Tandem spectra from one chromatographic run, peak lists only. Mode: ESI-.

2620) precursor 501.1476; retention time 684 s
243.062 100
128.034 11
199.071 5
257.078 4
107.887 3
159.072 3
275.964 3
127.050 3
432.086 3
183.777 3
162.188 2
478.464 2
77.982 2
93.033 2
342.053 2
380.337 2
271.109 2
496.521 2
225.944 2
77.888 2
60.991 2

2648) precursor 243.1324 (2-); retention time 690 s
127.050 100
128.034 71
115.003 40
199.072 38
71.013 18
155.082 11
225.052 11
82.029 8
109.040 7
88.039 3
99.056 2
67.029 2
137.071 1
114.055 1
132.030 1

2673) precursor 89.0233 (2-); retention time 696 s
89.023 100
59.013 5
71.013 2
74.362 2
77.664 2
84.881 2
84.867 2
77.628 2
71.326 1
74.387 1
71.322 1
107.887 1
77.660 1
68.439 1
81.153 1
77.617 1
71.294 1
71.311 1
74.358 1
93.119 1
96.233 1
68.465 1

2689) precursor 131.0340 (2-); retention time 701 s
87.044 100
131.034 40
113.023 8
77.070 3
107.882 3
86.364 3
77.043 2
88.270 2
80.596 2
84.331 2
92.446 2
73.873 2
101.906 2
73.805 2
80.643 2
133.720 2
73.825 2
92.439 2
64.417 2
52.538 1

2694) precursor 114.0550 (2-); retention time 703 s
114.055 100
66.034 2
133.418 2
70.702 2
86.367 1
96.236 1
88.320 1
77.763 1
74.261 1
107.890 1
81.148 1
77.715 1
108.135 1
77.658 1
92.384 1
64.421 1
52.591 1
52.377 1

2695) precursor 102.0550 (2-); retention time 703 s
102.055 100
77.694 4
70.695 4
71.388 4
77.789 4
71.392 4
81.187 4
96.227 3
97.868 3
74.422 3
88.913 3
77.528 3
86.361 3
68.405 3
77.641 3
71.230 3
77.814 3
114.319 3
78.762 3
64.417 3
88.907 2

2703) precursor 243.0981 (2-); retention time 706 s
127.050 100
128.034 77
199.072 41
115.003 40
114.055 22
71.013 18
225.052 12
155.082 12
82.029 8
109.040 8
243.096 5
88.039 3
181.062 3
225.087 2
99.055 2
67.029 2
138.055 2
199.107 2
137.071 1
145.061 1
107.024 1

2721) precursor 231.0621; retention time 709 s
154.014 100
213.052 40
58.029 20
110.024 7
82.028 5
169.061 2
74.023 2
112.039 2
127.007 1
159.062 1
84.044 1
77.941 1
96.959 1
89.038 1

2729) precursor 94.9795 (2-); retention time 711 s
76.969 100
94.980 43

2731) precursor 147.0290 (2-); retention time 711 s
147.029 100
87.008 77
85.028 48
103.058 43
129.038 37
57.034 19
103.039 17
102.055 14
129.018 13
75.007 12
89.023 9
77.684 4
155.511 4
59.012 4
74.413 3
81.175 3
133.327 3
77.939 3
84.907 3
71.341 3
64.410 3
71.345 3

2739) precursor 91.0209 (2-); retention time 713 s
74.990 100
93.000 72
91.021 17
59.966 10
75.961 5
59.013 3
58.934 1

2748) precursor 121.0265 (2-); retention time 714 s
121.028 100
111.019 71
139.050 21
170.033 16
77.941 12
107.880 12
133.473 11
77.929 10
77.719 10
155.690 10
71.587 10
77.997 9
71.425 9
209.540 8
110.012 8
107.584 8

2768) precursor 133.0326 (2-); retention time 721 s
89.043 100
133.033 74
116.006 36
88.039 32
72.016 10
115.022 5
71.013 4
93.049 3
107.878 3
77.569 3
77.944 3
77.604 3
77.648 3
77.574 3
77.548 3
84.760 3
113.591 3
64.416 3
88.741 3
84.791 3
81.096 2
77.553 2

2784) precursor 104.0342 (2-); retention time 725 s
74.024 100
72.008 65
104.034 59
77.790 1

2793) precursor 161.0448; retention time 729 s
161.045 100
117.055 63
99.044 26
71.049 25
143.034 18
97.029 8
115.039 7
81.033 5
57.033 2
101.024 1
69.033 1

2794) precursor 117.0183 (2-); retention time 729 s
73.028 100
117.019 26
99.008 9
71.049 2
133.384 2
77.754 2
99.044 2
121.778 1
77.766 1
107.875 1
80.185 1
54.123 1
77.485 1
96.219 1
74.494 1

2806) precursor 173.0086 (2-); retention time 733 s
111.008 100
85.028 24
173.009 20
154.998 17
129.018 15
101.023 6
154.946 6
77.945 2
99.008 2
155.774 2
77.852 2
72.992 2
81.351 2
133.548 2
184.483 2
74.705 2
154.960 1
54.129 1
131.082 1
67.018 1
85.179 1
77.990 1

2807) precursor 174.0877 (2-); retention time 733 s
131.082 100
88.039 34
130.050 20
128.035 13
156.029 10
58.029 9
114.019 9
59.013 7
115.003 6
112.039 6
174.087 3
74.024 2
71.013 2
86.060 2

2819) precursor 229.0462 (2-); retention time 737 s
229.047 100
114.019 64
141.066 46
131.045 32
167.046 28
185.057 25
211.036 23
124.040 22
70.029 19
96.008 10
149.035 7
123.055 5
96.044 5
113.034 2
185.012 2
98.023 2
184.147 2
64.415 2
107.881 2
84.020 1
80.326 1
92.217 1

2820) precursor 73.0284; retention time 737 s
73.028 100
58.936 1
58.042 1
70.940 1
64.968 1

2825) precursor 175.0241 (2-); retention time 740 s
87.008 100
113.024 15
132.086 14
69.034 11
157.014 5
175.024 5
131.082 4
112.015 3
85.028 3
72.992 2

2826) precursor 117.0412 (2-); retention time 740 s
73.028 100
99.008 10

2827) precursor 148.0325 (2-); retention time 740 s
130.022 100
148.032 31
86.032 18
104.042 13
102.027 10
58.037 4
77.943 4
58.935 3
133.600 3
96.225 3
121.784 3
77.262 3
85.028 3
107.882 3
73.712 3
92.380 3
84.262 3
70.911 3
84.092 3
70.695 3
80.502 2
133.610 2

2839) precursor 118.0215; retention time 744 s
74.032 100
118.022 39
73.028 34
100.011 13

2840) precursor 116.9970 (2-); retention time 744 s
73.028 100
99.008 10

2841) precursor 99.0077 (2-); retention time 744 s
99.008 100
55.018 19
96.228 7
107.879 7
71.013 7
77.943 7
77.171 6
84.360 6
101.940 6
73.855 5
84.456 5
50.220 5
56.444 5
88.330 5
84.347 5
52.915 4
73.989 4

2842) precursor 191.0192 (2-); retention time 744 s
59.013 100
112.987 49
103.003 35
87.008 23
191.020 13
130.997 2
80.580 2
77.114 2
77.942 2
76.989 1
84.255 1
92.396 1
84.074 1
88.256 1
149.008 1
54.126 1
88.249 1
72.992 1
84.284 1
159.062 1
133.519 1
80.552 1

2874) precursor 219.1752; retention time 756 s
219.175 100
77.941 1
84.991 1
107.876 1
104.130 1
97.885 1
88.988 1
183.841 1
88.994 1
89.049 1
84.984 1
183.860 1

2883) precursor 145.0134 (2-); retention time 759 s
101.024 100
77.720 12
84.907 12
84.901 11
88.948 11
93.180 11
77.649 11
84.949 10
155.686 10
74.443 10
74.412 9
81.175 9
88.942 9
84.880 9
77.704 9
81.169 9
93.112 9
77.683 9
88.959 9
84.944 9
97.917 9
77.787 9

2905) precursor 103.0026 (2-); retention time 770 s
59.013 100
103.003 8
96.226 1
107.878 1
97.628 1
74.399 1
77.663 1
77.648 1
54.127 1

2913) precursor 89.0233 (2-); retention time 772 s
89.023 100
71.013 5
59.012 4
77.694 2
87.007 2
107.881 2
74.495 1
77.808 1
74.342 1
68.422 1
77.818 1
96.353 1
68.399 1
107.988 1
54.128 1
102.534 1
74.422 1
65.694 1
77.792 1
108.084 1
77.945 1
77.587 1

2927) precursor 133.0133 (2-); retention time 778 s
115.003 100
133.013 50
71.013 46
72.992 12
89.023 9
73.028 2
107.887 2
77.806 2
85.095 2
77.947 2
81.306 2
74.604 2
84.973 2
85.131 2
71.524 1
96.229 1
120.157 1
114.110 1
77.884 1
71.529 1
84.892 1
121.789 1

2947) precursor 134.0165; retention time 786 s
116.006 100
134.017 41
72.016 33
71.012 10
72.992 6
73.995 6
90.027 3
107.871 2
97.049 2
77.060 2
58.932 2
112.995 2
54.024 1

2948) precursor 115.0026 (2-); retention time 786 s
71.013 100
115.002 25
74.447 8
77.944 7
77.610 7
101.201 7
96.227 6
133.404 6
74.404 6
86.362 6
93.092 6
107.938 6
93.178 5
81.192 5
121.787 5
84.951 5
70.696 5
74.329 5
88.916 5
93.019 5
93.238 5
107.731 5

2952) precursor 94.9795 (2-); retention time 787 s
76.969 100
94.980 43

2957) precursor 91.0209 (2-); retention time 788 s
74.990 100
93.000 64
91.021 16
59.966 11
75.961 5
59.012 3
74.460 1

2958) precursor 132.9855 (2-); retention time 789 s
115.003 100
71.013 42
72.992 12
89.023 7

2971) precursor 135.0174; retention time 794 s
117.007 100
135.018 54
71.013 35
115.003 26
73.017 18
74.996 5
107.881 4
77.941 4
92.956 4

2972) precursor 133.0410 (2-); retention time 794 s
115.003 100
71.013 46
72.992 12
89.023 7

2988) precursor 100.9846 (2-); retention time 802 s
56.995 100
60.992 47
77.587 7
81.095 6
77.609 6
86.365 6
74.342 6
71.278 5
84.905 5
107.884 5
71.259 5
74.412 5
77.631 5
77.946 5
74.477 5
84.821 5
88.816 5
81.148 4
106.497 4
74.706 4
81.000 4
71.426 4

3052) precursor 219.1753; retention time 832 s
219.176 100
183.839 1
133.065 1
107.884 1
77.948 1
170.098 1
66.067 1

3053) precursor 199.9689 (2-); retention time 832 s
136.007 100
80.964 97
199.969 94
74.006 47
120.011 28
112.936 17
79.956 3
155.546 2
107.886 2
133.356 2
84.781 2
77.499 1
64.419 1
77.550 1
77.763 1
71.990 1
70.699 1
183.767 1
101.158 1
58.940 1
186.301 1
133.878 1

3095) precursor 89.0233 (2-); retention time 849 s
89.023 100
59.013 4
71.013 4
107.889 2
77.951 2
77.730 1
77.726 1
71.355 1
68.472 1
74.344 1
68.499 1
71.388 1
60.806 1
74.456 1
65.885 1
87.008 1
77.688 1

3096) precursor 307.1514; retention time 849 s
145.098 100
217.119 24
101.024 9
307.151 5
187.109 4
229.118 2
300.374 2
259.128 2

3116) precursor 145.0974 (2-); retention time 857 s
145.098 100
133.594 1
84.110 1
54.127 1
76.946 1
55.374 1
73.704 1
87.862 1
64.352 1
87.745 1
142.892 1
138.564 1
70.348 1
90.313 1
73.666 1
58.938 1
61.773 1
51.287 1
56.498 1
50.123 1

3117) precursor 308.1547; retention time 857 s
145.098 100
146.101 93
218.123 27
101.024 11
217.120 10
102.026 4
308.153 4
188.111 3
300.327 2
230.122 2
260.132 1
73.028 1
77.946 1

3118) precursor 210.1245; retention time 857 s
210.125 100
141.066 4
167.046 3
208.109 2
153.067 1
113.071 1
152.058 1
83.910 1
125.035 1
83.948 1
58.939 1
83.060 1
107.888 1
83.932 1
83.983 1
123.056 1
182.092 1
84.025 1
83.888 1
83.990 1
203.887 1

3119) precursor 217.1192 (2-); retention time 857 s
145.098 100

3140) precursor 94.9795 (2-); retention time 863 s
76.969 100
94.980 42

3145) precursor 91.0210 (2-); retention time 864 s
74.990 100
93.000 66
91.021 16
59.966 11
75.961 5
59.012 3
77.942 1

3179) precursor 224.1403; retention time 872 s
224.141 100
167.046 4
155.082 4
153.066 2
222.124 2
77.937 1
107.874 1
77.943 1
152.058 1
196.109 1
77.949 1
155.870 1
125.034 1
159.063 1
77.875 1

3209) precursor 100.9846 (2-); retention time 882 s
56.995 100
60.992 58
77.628 9
84.848 8
88.845 7
58.938 7
77.601 7
74.357 7
84.742 7
81.120 7
74.361 6
77.633 6
93.124 6
71.293 6
84.831 6
77.638 6
74.366 6
77.618 5
71.519 5
71.283 5
84.818 5
68.414 5

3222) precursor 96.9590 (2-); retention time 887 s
96.959 100
79.956 9
78.966 5
78.958 2
76.969 1
107.881 1

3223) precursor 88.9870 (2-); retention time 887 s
60.992 100
88.987 70
71.013 41
59.013 12
86.365 11
54.129 11
71.293 10
93.254 10
58.939 9
71.303 9
77.825 9
74.558 9
77.761 9
68.415 9
55.318 8
57.727 8
102.609 8
73.011 8
74.397 8
58.935 7
50.346 7
65.836 7

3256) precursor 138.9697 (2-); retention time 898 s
94.980 100
79.956 69
138.970 42
155.628 2
133.423 2
85.017 2
77.844 2
77.947 2
159.075 2
70.700 2
107.884 1
84.928 1
121.792 1
81.282 1
85.082 1
85.062 1
81.249 1
77.872 1
86.367 1
77.740 1
120.242 1
108.132 1

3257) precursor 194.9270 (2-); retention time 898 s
96.959 100
194.927 3
79.956 1

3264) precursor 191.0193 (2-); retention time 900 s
111.008 100
87.008 34
191.019 30
85.028 19
129.019 8
57.033 4
173.008 3
67.018 1
133.418 1

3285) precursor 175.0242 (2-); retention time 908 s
157.014 100
175.024 20
69.034 16
87.044 14
113.024 8
131.034 6
71.013 2

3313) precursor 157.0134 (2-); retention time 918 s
69.034 100
157.014 41
113.023 27
71.013 13
90.970 8
85.029 4
59.013 1
115.003 1

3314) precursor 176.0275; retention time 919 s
158.017 100
176.028 22
70.037 11
88.048 10
69.034 6
114.027 6
132.037 5
87.044 4
113.024 2
157.013 1

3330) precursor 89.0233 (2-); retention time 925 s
89.023 100
71.013 2
84.923 2
59.013 2
81.189 2
77.695 2
87.007 2
71.357 2
77.949 2
86.367 1
77.727 1
96.232 1
68.473 1
77.746 1
77.722 1
71.376 1
65.764 1
102.782 1
101.263 1
68.468 1
77.752 1
81.194 1

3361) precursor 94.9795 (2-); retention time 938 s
76.969 100
94.980 41

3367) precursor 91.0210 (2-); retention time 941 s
74.990 100
93.000 67
91.021 17
59.966 11
75.961 3
59.012 1

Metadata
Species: Homo sapiens
Mass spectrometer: Thermo Q Exactive HF hybrid Orbitrap
Preparation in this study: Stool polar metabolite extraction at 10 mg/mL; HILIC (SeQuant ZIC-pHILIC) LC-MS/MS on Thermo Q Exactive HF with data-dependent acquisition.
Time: infancy
Clinical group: peanut allergic
Material: feces
Sample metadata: chromatography: HILIC; SeQuant ZIC-pHILIC (150 x 2.1 mm,5um); allergic infant: Allergic infant
Study: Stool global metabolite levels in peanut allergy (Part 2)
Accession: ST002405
